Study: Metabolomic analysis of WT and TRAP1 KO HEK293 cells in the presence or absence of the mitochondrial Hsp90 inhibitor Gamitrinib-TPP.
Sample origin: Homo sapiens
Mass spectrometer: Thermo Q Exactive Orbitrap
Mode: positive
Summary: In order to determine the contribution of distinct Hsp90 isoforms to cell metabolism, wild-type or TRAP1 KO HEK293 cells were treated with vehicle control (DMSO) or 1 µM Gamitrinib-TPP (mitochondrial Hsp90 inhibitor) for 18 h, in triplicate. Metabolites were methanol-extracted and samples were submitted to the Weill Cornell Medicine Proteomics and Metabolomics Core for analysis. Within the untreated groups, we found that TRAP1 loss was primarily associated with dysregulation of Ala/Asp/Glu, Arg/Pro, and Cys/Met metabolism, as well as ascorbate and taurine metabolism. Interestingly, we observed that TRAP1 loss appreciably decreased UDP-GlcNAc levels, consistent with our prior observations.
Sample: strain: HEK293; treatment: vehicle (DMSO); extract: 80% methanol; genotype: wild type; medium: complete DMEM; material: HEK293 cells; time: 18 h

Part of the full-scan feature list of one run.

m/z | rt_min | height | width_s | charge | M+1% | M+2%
656.097 | 12.45 | 4.9e5 | 15 | - | - | -
845.150 | 12.45 | 4.6e5 | 11 | 1 | 20 | -
195.017 | 12.45 | 3.4e5 | 12 | - | - | -
114.066 | 12.47 | 3.5e5 | 26 | - | - | -
337.171 | 12.49 | 9.7e6 | 16 | 1 | 13 | 2
212.054 | 12.49 | 4.4e5 | 15 | - | - | -
290.020 | 12.49 | 3.6e5 | 18 | - | - | -
83.060 | 12.51 | 1.7e6 | 10 | - | - | -
295.150 | 12.53 | 7.5e5 | 18 | 1 | 12 | -
263.124 | 12.53 | 6.4e5 | 12 | 1 | 11 | -
123.055 | 12.53 | 4.0e5 | 225 | - | - | -
309.165 | 12.55 | 3.5e6 | 13 | 1 | 12 | 2
428.037 | 12.55 | 1.8e6 | 19 | 1 | 13 | 3
291.155 | 12.55 | 4.1e5 | 12 | 1 | 12 | -
205.082 | 12.55 | 2.8e5 | 14 | - | - | -
389.276 | 12.57 | 3.8e5 | 14 | 1 | 22 | -
625.115 | 12.59 | 7.1e5 | 14 | 1 | 20 | 5
608.089 | 12.62 | 2.1e6 | 12 | 1 | 19 | 6
385.127 | 12.62 | 2.0e6 | 12 | 1 | 15 | 4
630.071 | 12.64 | 4.3e5 | 11 | 1 | 19 | -
130.050 | 12.68 | 3.0e6 | 8 | - | - | -
148.080 | 12.68 | 2.8e5 | 8 | - | - | -
204.087 | 12.72 | 3.8e6 | 8 | 1 | 9 | 1
186.076 | 12.72 | 1.1e6 | 8 | 1 | 8 | -
138.055 | 12.72 | 5.5e5 | 10 | 1 | 7 | -
192.033 | 12.81 | 5.3e6 | 15 | 1 | 7 | 5
146.027 | 12.81 | 6.9e5 | 14 | 1 | 6 | 5
191.066 | 12.81 | 3.4e5 | 14 | 1 | 7 | -
438.842 | 12.83 | 6.9e5 | 28 | 1 | 6 | -
416.860 | 12.83 | 6.6e5 | 23 | 1 | 6 | 2
433.887 | 12.83 | 4.2e5 | 22 | 1 | 6 | -
336.894 | 12.83 | 3.5e5 | 32 | - | - | -
292.102 | 13.28 | 1.5e6 | 15 | 1 | 11 | 2
332.095 | 13.30 | 9.8e5 | 13 | 1 | 11 | 3
310.113 | 13.32 | 1.7e7 | 15 | 1 | 12 | 2
186.016 | 13.32 | 4.5e5 | 15 | 1 | 4 | -
296.098 | 13.34 | 2.9e5 | 17 | 1 | 11 | -
584.089 | 13.53 | 8.4e5 | 14 | 1 | 18 | 5
83.060 | 13.55 | 1.3e6 | 11 | - | - | -
529.985 | 13.55 | 6.8e5 | 23 | 1 | 10 | -
405.009 | 13.55 | 4.6e5 | 22 | 1 | 11 | 3
627.948 | 13.55 | 4.0e5 | 18 | - | - | -
508.003 | 13.57 | 9.7e6 | 15 | 1 | 12 | 3
570.999 | 13.57 | 2.1e6 | 15 | 1 | 27 | 16
212.095 | 13.57 | 1.8e6 | 16 | 1 | 7 | 4
529.971 | 13.57 | 7.2e5 | 15 | 1 | 30 | 22
181.028 | 13.57 | 7.0e5 | 23 | 1 | 7 | -
546.999 | 13.57 | 2.8e5 | 16 | 1 | 26 | 15
525.030 | 13.60 | 5.9e5 | 15 | 1 | 13 | 5
222.055 | 13.60 | 5.1e5 | 18 | 1 | 9 | -
206.077 | 13.62 | 3.8e5 | 23 | 1 | 10 | 17
83.060 | 13.64 | 1.3e6 | 26 | - | - | -
247.094 | 13.64 | 6.5e5 | 35 | 1 | 11 | -
136.062 | 13.68 | 1.2e6 | 36 | 1 | 6 | -
422.036 | 13.70 | 5.5e5 | 26 | 1 | 9 | 3
277.103 | 13.76 | 4.2e5 | 16 | 1 | 10 | -
248.076 | 13.96 | 5.5e5 | 25 | 1 | 10 | -
274.014 | 14.00 | 4.5e5 | 18 | 1 | 7 | 4
203.150 | 14.05 | 9.1e5 | 22 | 1 | 8 | -
404.025 | 14.05 | 3.0e5 | 15 | 1 | 9 | -
104.071 | 14.07 | 5.9e5 | 323 | - | - | -
309.165 | 14.09 | 4.1e5 | 15 | 1 | 15 | -
156.077 | 14.09 | 2.8e5 | 53 | 1 | 9 | -
613.159 | 14.11 | 7.1e6 | 13 | 1 | 25 | 10
635.141 | 14.11 | 9.5e5 | 14 | 1 | 25 | 10
277.103 | 14.35 | 3.1e5 | 14 | 1 | 11 | -
305.098 | 14.37 | 1.2e6 | 14 | 1 | 12 | 2
327.080 | 14.39 | 1.1e6 | 14 | 1 | 13 | 2
142.948 | 14.46 | 5.3e5 | 29 | - | - | -
263.087 | 14.57 | 1.2e6 | 13 | 1 | 9 | 2
189.160 | 14.57 | 4.6e5 | 18 | 1 | 9 | -
249.072 | 14.61 | 4.7e5 | 13 | 1 | 8 | -
142.939 | 14.66 | 3.4e5 | 18 | - | - | -
183.965 | 14.66 | 3.1e5 | 18 | - | - | -
212.095 | 14.79 | 1.3e6 | 21 | 1 | 7 | 5
502.002 | 14.83 | 2.1e6 | 17 | 1 | 11 | 3
484.976 | 14.83 | 9.8e5 | 16 | 1 | 10 | 3
506.959 | 14.83 | 4.9e5 | 20 | 1 | 13 | 4
547.972 | 14.83 | 3.8e5 | 17 | 1 | 23 | 16
775.212 | 14.83 | 3.3e5 | 16 | 1 | 33 | 13
483.992 | 15.07 | 1.1e6 | 18 | 1 | 10 | 4
227.223 | 15.07 | 4.3e5 | 63 | 1 | 13 | -
425.140 | 15.09 | 2.8e5 | 13 | 1 | 15 | -
116.071 | 15.25 | 4.0e5 | 41 | - | - | -
133.097 | 15.27 | 1.7e6 | 30 | 1 | 5 | -
161.128 | 15.46 | 2.9e5 | 26 | - | - | -
142.948 | 15.60 | 6.0e5 | 245 | - | - | -
523.998 | 15.86 | 6.8e5 | 21 | 1 | 11 | 4
158.154 | 16.25 | 1.1e6 | 104 | - | - | -
147.113 | 16.43 | 1.6e7 | 25 | 1 | 7 | 1
130.086 | 16.45 | 4.2e6 | 25 | 1 | 5 | -
169.095 | 16.47 | 4.6e5 | 29 | 1 | 6 | -
191.077 | 16.50 | 4.7e5 | 29 | 1 | 6 | -
123.055 | 16.50 | 4.1e5 | 65 | - | - | -
158.154 | 16.54 | 1.1e6 | 160 | - | - | -
105.042 | 16.87 | 3.6e5 | 385 | - | - | -
175.119 | 16.95 | 3.2e7 | 31 | 1 | 6 | -
176.116 | 16.95 | 4.4e5 | 30 | 1 | 8 | -
130.098 | 16.95 | 3.5e5 | 28 | 1 | 7 | -
197.101 | 16.97 | 4.7e5 | 25 | 1 | 7 | -
83.060 | 17.02 | 8.1e5 | 137 | - | - | -
165.051 | 17.04 | 4.9e5 | 176 | - | - | -
344.059 | 17.43 | 1.7e6 | 16 | 1 | 12 | 3
322.077 | 17.45 | 2.2e6 | 16 | 1 | 12 | 2
366.041 | 17.45 | 2.8e5 | 17 | 1 | 12 | -
320.218 | 18.05 | 3.2e5 | 59 | - | - | -
123.055 | 18.82 | 4.0e5 | 57 | - | - | -
102.128 | 18.86 | 3.1e5 | 388 | - | - | -
128.954 | 18.88 | 4.8e5 | 138 | - | - | -
124.087 | 19.70 | 3.9e5 | 6 | 1 | 11 | -
223.064 | 20.28 | 3.3e5 | 30 | 1 | 4 | 13
297.082 | 20.28 | 3.1e5 | 30 | - | - | -
124.087 | 20.32 | 4.3e6 | 12 | 1 | 8 | -
98.071 | 20.32 | 1.4e6 | 12 | 1 | 4 | -
102.055 | 20.32 | 1.0e6 | 18 | 1 | 4 | -
114.073 | 20.32 | 9.0e5 | 21 | 1 | 4 | -
84.081 | 20.32 | 7.1e5 | 22 | 1 | 6 | 5
101.096 | 20.32 | 5.3e5 | 21 | 1 | 6 | -
83.060 | 20.32 | 5.2e5 | 14 | 1 | 4 | -
81.045 | 20.32 | 3.3e5 | 19 | 1 | 4 | -
145.097 | 20.32 | 3.2e5 | 32 | 1 | 7 | -
123.079 | 20.32 | 2.8e5 | 10 | - | - | -
85.076 | 20.51 | 6.0e5 | 8 | 1 | 5 | -
124.087 | 20.73 | 1.9e6 | 5 | 1 | 8 | -
98.071 | 20.73 | 1.2e6 | 5 | 1 | 4 | -
102.055 | 20.73 | 8.7e5 | 5 | 1 | 4 | -
85.076 | 20.73 | 6.5e5 | 5 | - | - | -
114.073 | 20.73 | 4.1e5 | 5 | - | - | -
84.081 | 20.73 | 3.3e5 | 5 | - | - | -
98.071 | 21.05 | 9.5e6 | 6 | 1 | 7 | -
123.079 | 21.07 | 1.2e7 | 11 | 1 | 7 | 16
114.073 | 21.07 | 7.0e6 | 12 | - | - | -
84.081 | 21.07 | 4.8e6 | 11 | 1 | 6 | -
99.079 | 21.07 | 4.0e6 | 14 | 1 | 4 | -
101.096 | 21.07 | 3.2e6 | 11 | 1 | 7 | -
223.064 | 21.07 | 2.0e6 | 10 | - | - | -
85.040 | 21.07 | 1.9e6 | 14 | - | - | -
297.082 | 21.07 | 1.6e6 | 11 | - | - | -
87.080 | 21.07 | 1.4e6 | 12 | 1 | 6 | -
71.086 | 21.07 | 1.1e6 | 11 | 1 | 8 | -
90.073 | 21.07 | 9.4e5 | 11 | - | - | -
194.129 | 21.07 | 6.0e5 | 12 | - | - | -
72.068 | 21.07 | 5.8e5 | 13 | - | - | -
112.112 | 21.07 | 5.2e5 | 11 | - | - | -
73.047 | 21.07 | 5.1e5 | 11 | - | - | -
115.073 | 21.07 | 3.2e5 | 11 | - | - | -
137.095 | 21.07 | 3.2e5 | 13 | - | - | -
298.082 | 21.07 | 3.0e5 | 10 | - | - | -
111.117 | 21.07 | 2.8e5 | 13 | - | - | -
124.087 | 21.09 | 1.6e8 | 14 | 1 | 0 | -
125.090 | 21.09 | 1.3e7 | 14 | 1 | 3 | -
83.060 | 21.09 | 3.0e6 | 16 | 1 | 5 | -
81.045 | 21.09 | 2.6e6 | 12 | 1 | 6 | -
140.082 | 21.09 | 2.6e6 | 16 | 1 | 6 | -
179.093 | 21.09 | 2.3e6 | 14 | - | - | -
371.315 | 21.09 | 1.9e6 | 21 | 1 | 24 | -
149.082 | 21.09 | 1.9e6 | 14 | 1 | 8 | -
103.087 | 21.09 | 1.8e6 | 16 | - | - | -
129.127 | 21.09 | 1.6e6 | 13 | 1 | 9 | -
178.109 | 21.09 | 1.5e6 | 17 | 1 | 8 | -
161.082 | 21.09 | 1.0e6 | 12 | 1 | 10 | -
135.079 | 21.09 | 8.8e5 | 11 | - | - | -
89.071 | 21.09 | 8.7e5 | 16 | - | - | -
97.063 | 21.09 | 7.7e5 | 17 | 1 | 14 | 18
153.077 | 21.09 | 6.5e5 | 14 | - | - | -
139.074 | 21.09 | 6.4e5 | 12 | - | - | -
98.047 | 21.09 | 6.3e5 | 12 | - | - | -
202.109 | 21.09 | 5.6e5 | 14 | - | - | -
166.109 | 21.09 | 5.5e5 | 13 | - | - | -
115.112 | 21.09 | 5.5e5 | 12 | - | - | -
150.103 | 21.09 | 5.4e5 | 13 | - | - | -
100.039 | 21.09 | 5.3e5 | 16 | - | - | -
102.091 | 21.09 | 5.2e5 | 16 | - | - | -
144.077 | 21.09 | 4.9e5 | 16 | - | - | -
196.119 | 21.09 | 4.9e5 | 13 | - | - | -
176.106 | 21.09 | 4.8e5 | 11 | - | - | -
127.112 | 21.09 | 4.7e5 | 16 | - | - | -
94.053 | 21.09 | 3.6e5 | 10 | - | - | -
156.113 | 21.09 | 3.4e5 | 13 | - | - | -
96.056 | 21.09 | 3.3e5 | 11 | - | - | -
116.107 | 21.09 | 3.3e5 | 14 | - | - | -
391.284 | 21.09 | 3.0e5 | 21 | 1 | 34 | -
134.071 | 21.09 | 2.8e5 | 18 | - | - | -
126.102 | 21.11 | 6.5e6 | 17 | - | - | -
137.082 | 21.11 | 2.1e6 | 16 | - | - | -
163.098 | 21.11 | 1.8e6 | 13 | 1 | 8 | -
128.082 | 21.11 | 1.3e6 | 16 | - | - | -
165.113 | 21.11 | 1.1e6 | 16 | - | - | -
110.071 | 21.11 | 1.1e6 | 14 | 1 | 7 | -
130.050 | 21.11 | 1.1e6 | 31 | - | - | -
136.087 | 21.11 | 1.1e6 | 16 | - | - | -
138.103 | 21.11 | 1.0e6 | 14 | 1 | 7 | -
142.097 | 21.11 | 9.7e5 | 17 | 1 | 8 | 17
167.129 | 21.11 | 9.5e5 | 14 | - | - | -
167.093 | 21.11 | 9.5e5 | 13 | 1 | 7 | -
122.071 | 21.11 | 7.5e5 | 16 | 1 | 12 | 27
145.097 | 21.11 | 6.9e5 | 16 | - | - | -
119.082 | 21.11 | 6.7e5 | 14 | - | - | -
169.108 | 21.11 | 6.1e5 | 16 | - | - | -
114.103 | 21.11 | 5.7e5 | 14 | - | - | -
144.113 | 21.11 | 5.2e5 | 16 | - | - | -
111.079 | 21.11 | 4.9e5 | 13 | - | - | -
115.087 | 21.11 | 4.6e5 | 16 | - | - | -
116.082 | 21.11 | 4.4e5 | 16 | - | - | -
165.077 | 21.11 | 4.0e5 | 14 | - | - | -
171.124 | 21.11 | 4.0e5 | 14 | - | - | -
164.118 | 21.11 | 4.0e5 | 12 | - | - | -
130.134 | 21.11 | 3.7e5 | 14 | - | - | -
75.055 | 21.11 | 3.7e5 | 16 | - | - | -
183.124 | 21.11 | 2.9e5 | 14 | - | - | -
123.067 | 21.11 | 2.9e5 | 12 | - | - | -
100.087 | 21.11 | 2.9e5 | 14 | - | - | -
109.076 | 21.11 | 2.9e5 | 18 | - | - | -
139.098 | 21.13 | 7.7e5 | 14 | - | - | -
99.092 | 21.13 | 5.1e5 | 14 | - | - | -
192.124 | 21.13 | 5.0e5 | 14 | - | - | -
190.109 | 21.13 | 3.3e5 | 16 | - | - | -
143.107 | 21.13 | 3.2e5 | 17 | - | - | -
196.156 | 21.13 | 3.1e5 | 14 | - | - | -
177.113 | 21.13 | 3.0e5 | 13 | - | - | -
85.076 | 21.15 | 9.5e6 | 7 | 1 | 5 | -
84.056 | 21.15 | 9.9e5 | 16 | - | - | -
87.055 | 21.15 | 9.6e5 | 16 | - | - | -
128.118 | 21.17 | 7.9e6 | 17 | 1 | 6 | 2
112.087 | 21.17 | 3.6e6 | 14 | - | - | -
101.071 | 21.17 | 2.5e6 | 16 | 1 | 5 | -
99.055 | 21.17 | 2.1e6 | 16 | 1 | 5 | -
113.071 | 21.17 | 2.1e6 | 14 | - | - | -
111.092 | 21.17 | 1.9e6 | 14 | 1 | 7 | 14
126.066 | 21.17 | 1.2e6 | 16 | - | - | -
97.076 | 21.17 | 1.1e6 | 14 | - | - | -
156.077 | 21.17 | 1.0e6 | 16 | - | - | -
155.093 | 21.17 | 9.5e5 | 14 | - | - | -
138.066 | 21.17 | 9.5e5 | 14 | - | - | -
74.096 | 21.17 | 9.0e5 | 13 | - | - | -
155.129 | 21.17 | 8.9e5 | 14 | - | - | -
117.066 | 21.17 | 7.8e5 | 16 | - | - | -
114.066 | 21.17 | 7.6e5 | 14 | - | - | -
125.071 | 21.17 | 7.3e5 | 14 | - | - | -
152.082 | 21.17 | 7.3e5 | 13 | - | - | -
154.097 | 21.17 | 6.7e5 | 14 | - | - | -
127.087 | 21.17 | 6.7e5 | 16 | - | - | -
73.076 | 21.17 | 5.9e5 | 14 | - | - | -
84.044 | 21.17 | 5.2e5 | 16 | - | - | -
129.066 | 21.17 | 5.1e5 | 14 | - | - | -
152.118 | 21.17 | 5.0e5 | 13 | - | - | -
158.092 | 21.17 | 4.7e5 | 14 | - | - | -
131.081 | 21.17 | 4.6e5 | 16 | - | - | -
142.061 | 21.17 | 4.5e5 | 16 | - | - | -
95.060 | 21.17 | 4.3e5 | 16 | - | - | -
170.092 | 21.17 | 4.3e5 | 14 | - | - | -
141.077 | 21.17 | 4.2e5 | 14 | - | - | -
168.077 | 21.17 | 4.0e5 | 13 | - | - | -
141.066 | 21.17 | 3.9e5 | 16 | - | - | -
103.050 | 21.17 | 3.8e5 | 16 | - | - | -
181.108 | 21.17 | 3.8e5 | 13 | - | - | -
102.066 | 21.17 | 3.8e5 | 14 | - | - | -
143.081 | 21.17 | 3.7e5 | 16 | - | - | -
123.055 | 21.17 | 3.6e5 | 14 | - | - | -
166.097 | 21.17 | 3.6e5 | 16 | - | - | -
129.091 | 21.17 | 3.4e5 | 14 | - | - | -
111.055 | 21.17 | 3.4e5 | 10 | - | - | -
182.092 | 21.17 | 3.4e5 | 16 | - | - | -
115.050 | 21.17 | 3.4e5 | 14 | - | - | -
179.129 | 21.17 | 3.2e5 | 13 | - | - | -
132.077 | 21.17 | 3.1e5 | 16 | - | - | -
85.076 | 21.19 | 1.0e7 | 8 | 1 | 4 | -
87.092 | 21.19 | 5.1e6 | 12 | 1 | 5 | -
130.097 | 21.19 | 3.3e6 | 16 | - | - | -
153.113 | 21.19 | 2.8e6 | 14 | 1 | 9 | -
151.098 | 21.19 | 2.3e6 | 14 | 1 | 8 | -
124.090 | 21.19 | 1.0e6 | 12 | 1 | 13 | 7
124.093 | 21.19 | 8.5e5 | 12 | 1 | 16 | 8
169.145 | 21.19 | 7.0e5 | 14 | 1 | 8 | -
140.118 | 21.19 | 5.4e5 | 14 | - | - | -
194.140 | 21.19 | 5.3e5 | 14 | - | - | -
116.070 | 21.19 | 4.9e5 | 16 | - | - | -
124.051 | 21.19 | 4.5e5 | 14 | - | - | -
127.106 | 21.19 | 4.4e5 | 14 | - | - | -
180.124 | 21.19 | 3.9e5 | 14 | - | - | -
154.134 | 21.19 | 3.5e5 | 14 | - | - | -
173.140 | 21.19 | 3.4e5 | 14 | - | - | -
113.107 | 21.21 | 5.3e5 | 14 | - | - | -
149.095 | 21.21 | 4.2e5 | 13 | - | - | -
86.084 | 21.21 | 2.9e5 | 14 | - | - | -
158.154 | 21.23 | 1.7e6 | 36 | 1 | 11 | -
102.055 | 21.23 | 1.0e6 | 16 | - | - | -
388.342 | 21.23 | 6.7e5 | 48 | 1 | 27 | -
86.060 | 21.23 | 4.6e5 | 14 | - | - | -
88.076 | 21.23 | 4.3e5 | 14 | - | - | -
163.133 | 21.23 | 2.8e5 | 47 | - | - | -
114.091 | 21.25 | 2.8e6 | 26 | 1 | 7 | -
74.060 | 21.25 | 2.1e6 | 16 | 1 | 4 | -
186.034 | 21.25 | 9.8e5 | 21 | - | - | -
111.055 | 21.25 | 2.9e5 | 5 | - | - | -
140.002 | 21.25 | 2.8e5 | 16 | - | - | -
114.073 | 22.05 | 5.7e5 | 4 | - | - | -
